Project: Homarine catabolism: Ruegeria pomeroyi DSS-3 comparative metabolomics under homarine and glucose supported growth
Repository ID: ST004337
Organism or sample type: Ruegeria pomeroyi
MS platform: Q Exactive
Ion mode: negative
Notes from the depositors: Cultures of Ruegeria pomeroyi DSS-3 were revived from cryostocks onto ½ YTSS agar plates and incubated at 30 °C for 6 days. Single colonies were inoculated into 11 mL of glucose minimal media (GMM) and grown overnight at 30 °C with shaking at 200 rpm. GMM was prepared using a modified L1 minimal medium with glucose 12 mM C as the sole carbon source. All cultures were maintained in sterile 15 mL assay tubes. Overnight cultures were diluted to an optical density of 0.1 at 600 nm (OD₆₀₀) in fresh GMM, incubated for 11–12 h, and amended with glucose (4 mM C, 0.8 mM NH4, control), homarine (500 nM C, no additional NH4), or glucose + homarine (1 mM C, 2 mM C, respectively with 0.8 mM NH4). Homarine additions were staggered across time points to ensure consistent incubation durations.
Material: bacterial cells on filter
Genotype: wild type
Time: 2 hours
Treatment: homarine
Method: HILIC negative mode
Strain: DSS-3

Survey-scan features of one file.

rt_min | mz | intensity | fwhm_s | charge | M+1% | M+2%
9.66 | 117.0181 | 2.6e5 | 55 | - | - | -
9.66 | 171.0668 | 2.5e5 | 12 | - | - | -
9.66 | 134.0350 | 2.3e5 | 7 | - | - | -
9.66 | 110.0348 | 2.0e5 | 13 | - | - | -
9.66 | 111.0552 | 1.7e5 | 13 | - | - | -
9.66 | 66.0085 | 1.5e5 | 13 | - | - | -
9.66 | 144.0557 | 1.4e5 | 7 | - | - | -
9.66 | 95.0239 | 1.2e5 | 11 | - | - | -
9.66 | 187.0618 | 1.1e5 | 9 | - | - | -
9.66 | 193.9785 | 1.0e5 | 21 | - | - | -
9.66 | 202.0729 | 1.0e5 | 6 | - | - | -
9.66 | 90.0086 | 9.9e4 | 12 | - | - | -
9.66 | 113.0709 | 9.9e4 | 14 | - | - | -
9.66 | 149.0459 | 9.8e4 | 13 | - | - | -
9.66 | 68.9945 | 9.8e4 | 44 | - | - | -
9.66 | 172.0275 | 9.5e4 | 8 | - | - | -
9.66 | 140.0456 | 9.4e4 | 11 | - | - | -
9.66 | 162.0664 | 8.8e4 | 12 | - | - | -
9.66 | 97.9719 | 8.3e4 | 43 | - | - | -
9.66 | 69.0082 | 7.7e4 | 19 | - | - | -
9.66 | 116.0243 | 7.5e4 | 22 | - | - | -
9.66 | 161.0456 | 7.2e4 | 14 | - | - | -
9.66 | 96.0555 | 6.7e4 | 8 | - | - | -
9.66 | 152.0456 | 6.6e4 | 10 | - | - | -
9.66 | 120.0192 | 6.3e4 | 8 | - | - | -
9.66 | 116.0342 | 5.9e4 | 15 | - | - | -
9.66 | 132.0193 | 5.7e4 | 9 | - | - | -
9.66 | 112.0141 | 5.6e4 | 129 | - | - | -
9.66 | 167.0567 | 5.2e4 | 16 | - | - | -
9.66 | 121.0433 | 5.2e4 | 22 | - | - | -
9.66 | 165.0774 | 4.1e4 | 21 | - | - | -
9.66 | 247.0606 | 3.9e4 | 45 | - | - | -
9.66 | 134.0714 | 3.9e4 | 8 | - | - | -
9.66 | 107.0369 | 3.8e4 | 13 | - | - | -
9.67 | 146.0350 | 5.9e4 | 8 | - | - | -
9.67 | 164.0458 | 4.5e4 | 10 | - | - | -
9.67 | 250.0489 | 4.3e4 | 30 | - | - | -
9.69 | 108.9008 | 1.1e5 | 39 | - | - | -
9.69 | 252.9416 | 8.3e4 | 23 | - | - | -
9.71 | 122.0349 | 1.8e5 | 12 | - | - | -
9.71 | 184.0068 | 1.2e5 | 87 | - | - | -
9.71 | 108.0192 | 1.2e5 | 4 | - | - | -
9.71 | 190.0728 | 6.1e4 | 10 | - | - | -
9.71 | 137.0459 | 5.1e4 | 7 | - | - | -
9.71 | 248.9795 | 4.6e4 | 24 | - | - | -
9.71 | 191.0564 | 4.0e4 | 10 | - | - | -
9.72 | 142.9719 | 1.6e5 | 20 | - | - | -
9.72 | 89.9685 | 8.1e4 | 21 | - | - | -
9.72 | 110.8978 | 7.7e4 | 29 | - | - | -
9.72 | 154.0170 | 6.8e4 | 18 | - | - | -
9.72 | 98.9728 | 6.1e4 | 42 | - | - | -
9.72 | 144.9690 | 5.5e4 | 29 | - | - | -
9.72 | 125.9453 | 4.7e4 | 21 | - | - | -
9.72 | 126.9025 | 3.4e4 | 18 | - | - | -
9.72 | 78.9657 | 3.3e4 | 12 | - | - | -
9.74 | 195.9756 | 1.3e5 | 26 | - | - | -
9.74 | 253.0003 | 9.1e4 | 21 | - | - | -
9.74 | 62.9841 | 4.6e4 | 46 | - | - | -
9.74 | 99.9690 | 4.6e4 | 16 | - | - | -
9.75 | 140.9749 | 1.4e5 | 34 | - | - | -
9.75 | 198.9537 | 1.3e5 | 31 | - | - | -
9.75 | 234.9306 | 3.3e4 | 12 | - | - | -
9.77 | 87.9714 | 9.7e4 | 36 | - | - | -
9.77 | 123.9482 | 4.0e4 | 12 | - | - | -
9.77 | 200.0936 | 3.3e4 | 10 | - | - | -
9.80 | 364.8894 | 1.7e5 | 8 | - | - | -
9.80 | 136.8621 | 1.4e5 | 83 | - | - | -
9.80 | 366.8864 | 6.8e4 | 11 | - | - | -
9.80 | 123.9007 | 4.7e4 | 5 | - | - | -
9.80 | 234.9212 | 3.1e4 | 8 | - | - | -
9.82 | 61.0158 | 3.1e4 | 9 | - | - | -
9.85 | 131.8889 | 6.8e4 | 17 | - | - | -
9.88 | 120.0193 | 3.7e4 | 11 | - | - | -
9.88 | 167.0570 | 3.3e4 | 4 | - | - | -
9.88 | 183.0669 | 3.2e4 | 11 | - | - | -
9.88 | 225.0891 | 3.1e4 | 8 | - | - | -
9.90 | 406.9024 | 4.2e4 | 16 | - | - | -
9.91 | 132.8853 | 2.1e5 | 19 | - | - | -
9.91 | 195.0437 | 3.3e4 | 14 | - | - | -
9.93 | 149.0446 | 2.1e5 | 10 | - | - | -
9.93 | 245.1142 | 2.0e5 | 11 | 1 | 13 | -
9.95 | 207.0294 | 7.8e4 | 10 | - | - | -
9.95 | 92.9587 | 3.1e4 | 10 | - | - | -
9.96 | 175.0607 | 1.7e5 | 13 | - | - | -
9.98 | 144.8687 | 9.5e4 | 24 | - | - | -
9.98 | 146.8658 | 8.5e4 | 19 | - | - | -
9.98 | 390.8861 | 4.8e4 | 8 | - | - | -
9.98 | 134.8826 | 4.5e4 | 17 | - | - | -
9.99 | 128.9981 | 2.5e5 | 9 | - | - | -
9.99 | 227.0228 | 9.5e4 | 7 | - | - | -
9.99 | 126.0298 | 3.6e4 | 13 | - | - | -
10.01 | 225.0257 | 2.1e5 | 9 | - | - | -
10.01 | 245.0430 | 2.0e5 | 10 | - | - | -
10.01 | 223.0286 | 1.9e5 | 8 | - | - | -
10.01 | 132.9533 | 1.4e5 | 10 | - | - | -
10.01 | 155.9103 | 1.4e5 | 6 | - | - | -
10.01 | 157.9074 | 1.2e5 | 6 | - | - | -
10.01 | 150.8858 | 7.8e4 | 10 | - | - | -
10.01 | 152.8828 | 6.8e4 | 11 | - | - | -
10.01 | 215.0324 | 6.0e4 | 9 | - | - | -
10.01 | 177.0429 | 5.8e4 | 7 | - | - | -
10.01 | 273.1015 | 4.3e4 | 8 | - | - | -
10.01 | 76.9578 | 4.0e4 | 5 | - | - | -
10.01 | 335.9024 | 3.9e4 | 7 | - | - | -
10.01 | 330.1657 | 3.9e4 | 8 | - | - | -
10.01 | 132.9923 | 3.6e4 | 7 | - | - | -
10.01 | 246.9136 | 3.2e4 | 8 | - | - | -
10.02 | 277.0929 | 1.6e5 | 6 | - | - | -
10.02 | 122.0348 | 1.1e5 | 6 | - | - | -
10.02 | 173.8280 | 9.1e4 | 7 | - | - | -
10.02 | 161.0454 | 6.7e4 | 16 | - | - | -
10.02 | 199.0044 | 6.4e4 | 11 | - | - | -
10.02 | 93.0134 | 5.8e4 | 6 | - | - | -
10.04 | 201.0000 | 1.9e5 | 6 | - | - | -
10.04 | 168.8355 | 9.1e4 | 10 | - | - | -
10.04 | 218.0072 | 5.4e4 | 6 | - | - | -
10.04 | 203.0930 | 4.6e4 | 14 | - | - | -
10.04 | 127.0503 | 3.3e4 | 21 | - | - | -
10.06 | 170.8325 | 1.4e5 | 8 | - | - | -
10.06 | 218.0198 | 1.1e5 | 6 | - | - | -
10.06 | 133.0397 | 5.1e4 | 13 | - | - | -
10.06 | 115.0054 | 4.5e4 | 27 | - | - | -
10.06 | 240.0020 | 3.4e4 | 6 | - | - | -
10.07 | 172.8296 | 7.6e4 | 8 | - | - | -
10.09 | 364.8893 | 9.4e4 | 7 | - | - | -
10.09 | 61.0168 | 6.9e4 | 11 | - | - | -
10.09 | 268.9016 | 6.7e4 | 5 | - | - | -
10.09 | 366.8866 | 3.5e4 | 7 | - | - | -
10.10 | 98.9478 | 3.0e5 | 14 | - | - | -
10.10 | 66.0085 | 3.0e5 | 4 | - | - | -
10.10 | 123.9007 | 9.7e4 | 8 | - | - | -
10.10 | 111.0188 | 9.1e4 | 18 | - | - | -
10.10 | 76.9868 | 4.1e4 | 10 | - | - | -
10.10 | 100.0028 | 4.0e4 | 10 | - | - | -
10.10 | 110.0236 | 3.6e4 | 10 | - | - | -
10.12 | 108.0191 | 1.0e5 | 6 | - | - | -
10.12 | 182.0427 | 1.0e5 | 7 | - | - | -
10.12 | 84.0191 | 6.0e4 | 16 | - | - | -
10.12 | 98.0348 | 3.2e4 | 12 | - | - | -
10.13 | 138.0663 | 1.1e5 | 12 | - | - | -
10.13 | 133.0591 | 4.7e4 | 20 | - | - | -
10.13 | 230.9163 | 3.7e4 | 6 | - | - | -
10.16 | 129.0183 | 2.1e5 | 19 | - | - | -
10.16 | 146.0239 | 4.1e4 | 19 | - | - | -
10.16 | 136.9357 | 3.6e4 | 30 | - | - | -
10.16 | 61.0367 | 3.3e4 | 7 | - | - | -
10.18 | 136.0506 | 2.9e5 | 4 | - | - | -
10.18 | 148.0507 | 2.9e5 | 17 | - | - | -
10.18 | 68.0130 | 2.9e5 | 13 | - | - | -
10.18 | 121.0509 | 2.9e5 | 15 | - | - | -
10.18 | 118.0399 | 2.5e5 | 8 | - | - | -
10.18 | 105.0446 | 2.5e5 | 12 | - | - | -
10.18 | 130.0400 | 2.4e5 | 4 | - | - | -
10.18 | 159.0668 | 2.4e5 | 15 | - | - | -
10.18 | 134.0350 | 2.4e5 | 5 | - | - | -
10.18 | 171.0668 | 2.3e5 | 5 | - | - | -
10.18 | 82.0398 | 2.2e5 | 12 | - | - | -
10.18 | 157.0511 | 2.1e5 | 9 | - | - | -
10.18 | 150.0664 | 2.1e5 | 5 | - | - | -
10.18 | 122.0349 | 2.1e5 | 5 | - | - | -
10.18 | 186.0778 | 2.0e5 | 4 | - | - | -
10.18 | 133.0510 | 1.9e5 | 8 | - | - | -
10.18 | 147.0667 | 1.6e5 | 15 | - | - | -
10.18 | 124.0505 | 1.6e5 | 13 | - | - | -
10.18 | 177.0775 | 1.2e5 | 5 | - | - | -
10.18 | 162.0662 | 1.2e5 | 14 | - | - | -
10.18 | 198.0781 | 1.2e5 | 4 | - | - | -
10.18 | 202.0727 | 1.1e5 | 7 | - | - | -
10.18 | 144.0557 | 1.1e5 | 13 | - | - | -
10.18 | 146.0715 | 1.1e5 | 5 | - | - | -
10.18 | 189.0773 | 1.1e5 | 17 | - | - | -
10.18 | 173.0824 | 1.1e5 | 4 | - | - | -
10.18 | 172.0621 | 9.9e4 | 4 | - | - | -
10.18 | 85.0283 | 9.5e4 | 14 | - | - | -
10.18 | 187.0613 | 9.3e4 | 13 | - | - | -
10.18 | 160.0508 | 9.3e4 | 9 | - | - | -
10.18 | 121.0397 | 9.2e4 | 8 | - | - | -
10.18 | 162.0777 | 8.9e4 | 3 | - | - | -
10.18 | 216.0887 | 8.8e4 | 3 | - | - | -
10.18 | 108.0556 | 8.1e4 | 16 | - | - | -
10.18 | 225.0891 | 7.6e4 | 6 | - | - | -
10.18 | 173.0459 | 7.6e4 | 5 | - | - | -
10.18 | 134.0713 | 7.2e4 | 14 | - | - | -
10.18 | 210.0782 | 7.2e4 | 7 | - | - | -
10.18 | 146.0350 | 6.8e4 | 15 | - | - | -
10.18 | 161.0824 | 6.5e4 | 15 | - | - | -
10.18 | 158.0464 | 6.5e4 | 7 | - | - | -
10.18 | 96.0555 | 6.3e4 | 17 | - | - | -
10.18 | 183.0669 | 6.1e4 | 12 | - | - | -
10.18 | 185.0824 | 6.0e4 | 16 | - | - | -
10.18 | 119.0239 | 5.9e4 | 4 | - | - | -
10.18 | 135.0666 | 5.5e4 | 13 | - | - | -
10.18 | 166.0613 | 5.5e4 | 10 | - | - | -
10.18 | 94.0286 | 5.2e4 | 10 | - | - | -
10.18 | 119.0603 | 5.2e4 | 14 | - | - | -
10.18 | 156.0559 | 5.1e4 | 6 | - | - | -
10.18 | 67.0289 | 5.0e4 | 17 | - | - | -
10.18 | 135.0554 | 5.0e4 | 14 | - | - | -
10.18 | 167.0569 | 5.0e4 | 60 | - | - | -
10.18 | 221.1544 | 4.8e4 | 33 | - | - | -
